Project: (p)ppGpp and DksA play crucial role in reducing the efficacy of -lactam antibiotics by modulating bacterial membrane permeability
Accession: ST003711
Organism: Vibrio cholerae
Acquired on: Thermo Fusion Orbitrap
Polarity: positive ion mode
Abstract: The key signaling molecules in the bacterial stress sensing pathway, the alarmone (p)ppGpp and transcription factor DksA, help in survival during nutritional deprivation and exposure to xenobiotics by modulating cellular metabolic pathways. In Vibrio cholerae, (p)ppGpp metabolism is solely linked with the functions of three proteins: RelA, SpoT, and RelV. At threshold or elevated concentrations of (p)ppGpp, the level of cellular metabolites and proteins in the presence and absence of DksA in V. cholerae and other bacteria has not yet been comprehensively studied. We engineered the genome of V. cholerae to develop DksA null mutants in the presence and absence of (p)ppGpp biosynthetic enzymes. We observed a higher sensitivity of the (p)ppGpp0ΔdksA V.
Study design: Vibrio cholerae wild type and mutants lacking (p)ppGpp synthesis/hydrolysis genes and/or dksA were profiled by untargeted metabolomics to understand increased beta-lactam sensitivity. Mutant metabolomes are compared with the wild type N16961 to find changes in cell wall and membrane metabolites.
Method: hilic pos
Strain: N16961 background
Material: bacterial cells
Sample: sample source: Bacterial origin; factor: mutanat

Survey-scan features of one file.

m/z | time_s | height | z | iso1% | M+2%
312.5472 | 123 | 1.5e4 | - | - | -
548.0660 | 123 | 1.4e4 | - | - | -
872.5759 | 123 | 1.2e4 | - | - | -
871.5766 | 123 | 1.1e4 | - | - | -
452.0451 | 123 | 1.0e4 | - | - | -
525.5589 | 123 | 1.0e4 | - | - | -
368.5461 | 123 | 9.4e3 | - | - | -
825.0643 | 123 | 8.9e3 | - | - | -
876.5699 | 123 | 8.4e3 | - | - | -
73.0342 | 123 | 8.1e3 | - | - | -
377.0137 | 123 | 8.1e3 | - | - | -
429.0186 | 123 | 7.9e3 | - | - | -
466.9834 | 123 | 7.7e3 | - | - | -
469.5602 | 123 | 7.3e3 | - | - | -
550.5617 | 123 | 7.2e3 | - | - | -
991.5432 | 123 | 7.2e3 | - | - | -
580.5590 | 123 | 6.8e3 | - | - | -
249.0704 | 123 | 6.8e3 | - | - | -
402.5169 | 123 | 6.7e3 | - | - | -
578.5623 | 123 | 6.5e3 | - | - | -
347.5163 | 123 | 6.2e3 | - | - | -
431.0157 | 123 | 6.1e3 | - | - | -
614.5300 | 123 | 5.9e3 | - | - | -
710.5707 | 123 | 5.3e3 | - | - | -
236.0379 | 123 | 4.2e3 | - | - | -
442.0598 | 125 | 4.6e4 | 1 | 20 | -
232.0438 | 125 | 4.1e4 | - | - | -
88.0637 | 125 | 4.1e4 | - | - | -
365.5505 | 125 | 3.6e4 | - | - | -
495.0630 | 125 | 3.5e4 | - | - | -
450.0479 | 125 | 3.4e4 | - | - | -
870.0798 | 125 | 3.4e4 | - | - | -
366.5490 | 125 | 3.4e4 | - | - | -
728.0053 | 125 | 3.3e4 | - | - | -
418.5537 | 125 | 3.2e4 | - | - | -
664.0577 | 125 | 3.1e4 | - | - | -
723.5318 | 125 | 3.0e4 | - | - | -
420.5508 | 125 | 2.8e4 | 1 | 43 | -
819.0738 | 125 | 2.8e4 | - | - | -
883.5400 | 125 | 2.4e4 | - | - | -
979.0818 | 125 | 2.3e4 | 1 | 77 | 86
234.0409 | 125 | 2.2e4 | - | - | -
397.0447 | 125 | 2.0e4 | - | - | -
558.0514 | 125 | 2.0e4 | - | - | -
869.0808 | 125 | 1.8e4 | - | - | -
823.0677 | 125 | 1.8e4 | - | - | -
873.5748 | 125 | 1.7e4 | 1 | 85 | 78
311.5487 | 125 | 1.6e4 | - | - | -
196.0671 | 125 | 1.6e4 | - | - | -
394.0490 | 125 | 1.5e4 | - | - | -
978.0835 | 125 | 1.5e4 | - | - | -
303.9794 | 125 | 1.5e4 | - | - | -
505.0483 | 125 | 1.4e4 | - | - | -
881.5431 | 125 | 1.4e4 | - | - | -
654.0731 | 125 | 1.2e4 | - | - | -
310.5503 | 125 | 1.2e4 | - | - | -
711.5687 | 125 | 1.2e4 | - | - | -
725.0498 | 125 | 1.0e4 | - | - | -
526.5574 | 125 | 9.8e3 | - | - | -
527.5559 | 125 | 9.4e3 | - | - | -
977.0851 | 125 | 9.3e3 | - | - | -
927.0772 | 125 | 8.8e3 | 1 | 74 | -
559.5296 | 125 | 8.7e3 | - | - | -
815.0791 | 125 | 8.7e3 | - | - | -
286.0442 | 125 | 8.5e3 | - | - | -
524.5601 | 125 | 8.1e3 | - | - | -
290.0025 | 125 | 6.4e3 | - | - | -
724.0136 | 125 | 6.3e3 | - | - | -
183.0347 | 125 | 6.3e3 | - | - | -
685.5677 | 125 | 5.1e3 | - | - | -
346.0387 | 125 | 4.8e3 | - | - | -
344.0415 | 127 | 3.1e4 | - | - | -
230.0468 | 127 | 3.1e4 | - | - | -
821.0703 | 127 | 2.4e4 | - | - | -
71.0372 | 127 | 2.1e4 | - | - | -
363.5535 | 127 | 2.1e4 | - | - | -
725.5290 | 127 | 1.9e4 | 1 | 73 | -
337.0516 | 127 | 1.7e4 | - | - | -
553.5573 | 127 | 1.6e4 | - | - | -
341.0453 | 127 | 1.6e4 | - | - | -
102.1279 | 127 | 1.4e4 | - | - | -
666.0547 | 127 | 1.3e4 | - | - | -
551.5604 | 127 | 1.2e4 | - | - | -
714.5639 | 127 | 1.2e4 | - | - | -
712.5675 | 127 | 1.2e4 | - | - | -
313.5457 | 127 | 1.0e4 | - | - | -
197.9729 | 127 | 9.0e3 | - | - | -
483.0203 | 127 | 8.8e3 | - | - | -
616.5272 | 127 | 8.4e3 | - | - | -
613.0520 | 127 | 7.7e3 | - | - | -
348.5151 | 127 | 7.6e3 | - | - | -
676.9996 | 127 | 5.9e3 | - | - | -
128.0707 | 127 | 5.4e3 | - | - | -
741.9845 | 128 | 2.5e4 | - | - | -
722.0163 | 128 | 1.2e4 | - | - | -
519.9864 | 128 | 1.1e4 | - | - | -
517.9897 | 128 | 7.9e3 | - | - | -
350.5121 | 128 | 7.6e3 | - | - | -
309.9707 | 128 | 7.1e3 | - | - | -
136.1050 | 128 | 5.7e3 | - | - | -
428.0201 | 128 | 5.4e3 | - | - | -
343.0058 | 128 | 5.3e3 | - | - | -
490.2333 | 130 | 1.0e4 | - | - | -
243.1704 | 130 | 7.1e3 | - | - | -
576.9842 | 130 | 6.7e3 | - | - | -
518.3173 | 130 | 6.5e3 | - | - | -
192.1747 | 130 | 6.5e3 | - | - | -
211.1190 | 130 | 5.5e3 | - | - | -
264.1078 | 132 | 3.5e4 | - | - | -
760.9172 | 132 | 3.4e4 | - | - | -
583.4542 | 132 | 2.6e4 | - | - | -
738.9514 | 132 | 2.5e4 | - | - | -
736.9545 | 132 | 2.2e4 | - | - | -
740.9484 | 132 | 2.0e4 | - | - | -
433.2416 | 132 | 2.0e4 | - | - | -
628.3827 | 132 | 1.4e4 | 2 | 60 | -
426.2616 | 132 | 1.1e4 | - | - | -
540.3303 | 132 | 1.1e4 | - | - | -
562.3436 | 132 | 9.4e3 | - | - | -
768.5381 | 132 | 8.9e3 | - | - | -
340.1252 | 132 | 6.9e3 | - | - | -
794.7872 | 134 | 4.2e4 | - | - | -
779.8495 | 134 | 3.6e4 | - | - | -
360.2018 | 134 | 3.3e4 | - | - | -
800.7790 | 134 | 3.1e4 | - | - | -
434.3127 | 134 | 3.0e4 | 1 | 32 | -
821.7083 | 134 | 2.8e4 | - | - | -
801.7400 | 134 | 2.5e4 | - | - | -
803.7368 | 134 | 2.0e4 | - | - | -
778.8137 | 134 | 2.0e4 | - | - | -
781.8465 | 134 | 2.0e4 | - | - | -
792.7902 | 134 | 2.0e4 | - | - | -
780.8108 | 134 | 2.0e4 | - | - | -
759.8811 | 134 | 1.9e4 | - | - | -
782.8076 | 134 | 1.8e4 | - | - | -
604.3837 | 134 | 1.7e4 | - | - | -
584.3566 | 134 | 1.4e4 | 2 | 52 | -
813.7195 | 134 | 1.3e4 | - | - | -
802.7759 | 134 | 1.3e4 | - | - | -
784.8050 | 134 | 1.3e4 | - | - | -
672.4089 | 134 | 1.3e4 | 2 | 89 | -
356.2544 | 134 | 1.2e4 | - | - | -
469.3387 | 134 | 1.2e4 | - | - | -
823.7054 | 134 | 1.2e4 | - | - | -
805.7344 | 134 | 1.2e4 | - | - | -
302.2075 | 134 | 1.1e4 | - | - | -
606.3698 | 134 | 1.1e4 | 2 | 60 | -
286.0899 | 134 | 1.0e4 | - | - | -
371.2654 | 134 | 9.2e3 | - | - | -
694.4221 | 134 | 8.8e3 | 2 | 68 | -
834.6495 | 134 | 8.7e3 | - | - | -
231.1703 | 135 | 4.7e4 | - | - | -
302.0637 | 135 | 4.4e4 | - | - | -
817.7139 | 135 | 3.6e4 | - | - | -
819.7111 | 135 | 3.2e4 | - | - | -
838.6434 | 135 | 2.8e4 | - | - | -
815.7168 | 135 | 2.7e4 | - | - | -
840.6406 | 135 | 2.3e4 | - | - | -
824.6665 | 135 | 2.2e4 | - | - | -
822.6694 | 135 | 1.9e4 | - | - | -
845.5962 | 135 | 1.9e4 | - | - | -
836.6459 | 135 | 1.8e4 | - | - | -
861.5700 | 135 | 1.8e4 | - | - | -
258.1812 | 135 | 1.6e4 | - | - | -
799.7428 | 135 | 1.6e4 | - | - | -
857.5756 | 135 | 1.5e4 | - | - | -
885.4575 | 135 | 1.5e4 | - | - | -
178.9508 | 135 | 1.4e4 | - | - | -
842.6378 | 135 | 1.4e4 | - | - | -
847.5934 | 135 | 1.4e4 | - | - | -
650.3959 | 135 | 1.4e4 | 2 | 65 | -
866.5254 | 135 | 1.4e4 | - | - | -
863.5671 | 135 | 1.4e4 | - | - | -
820.6721 | 135 | 1.3e4 | - | - | -
880.5021 | 135 | 1.3e4 | - | - | -
844.6351 | 135 | 1.3e4 | - | - | -
864.5281 | 135 | 1.2e4 | - | - | -
841.6016 | 135 | 1.2e4 | - | - | -
158.0125 | 135 | 1.2e4 | - | - | -
826.6635 | 135 | 1.2e4 | - | - | -
887.4550 | 135 | 1.0e4 | - | - | -
862.5307 | 135 | 1.0e4 | - | - | -
889.4516 | 135 | 9.8e3 | - | - | -
242.1751 | 135 | 9.4e3 | - | - | -
855.5786 | 135 | 9.2e3 | - | - | -
827.6248 | 135 | 8.9e3 | - | - | -
130.0863 | 135 | 8.9e3 | - | - | -
716.4351 | 135 | 8.0e3 | 2 | 75 | -
728.4627 | 135 | 8.0e3 | - | - | -
870.5197 | 135 | 7.8e3 | - | - | -
850.5515 | 135 | 6.9e3 | - | - | -
245.0954 | 135 | 6.7e3 | - | - | -
848.5537 | 135 | 6.4e3 | - | - | -
849.5906 | 135 | 6.4e3 | - | - | -
692.5134 | 135 | 6.3e3 | - | - | -
184.1445 | 135 | 6.2e3 | - | - | -
846.5567 | 135 | 5.5e3 | - | - | -
724.5108 | 137 | 2.8e4 | 1 | 42 | -
859.5727 | 137 | 2.0e4 | - | - | -
882.4993 | 137 | 1.3e4 | - | - | -
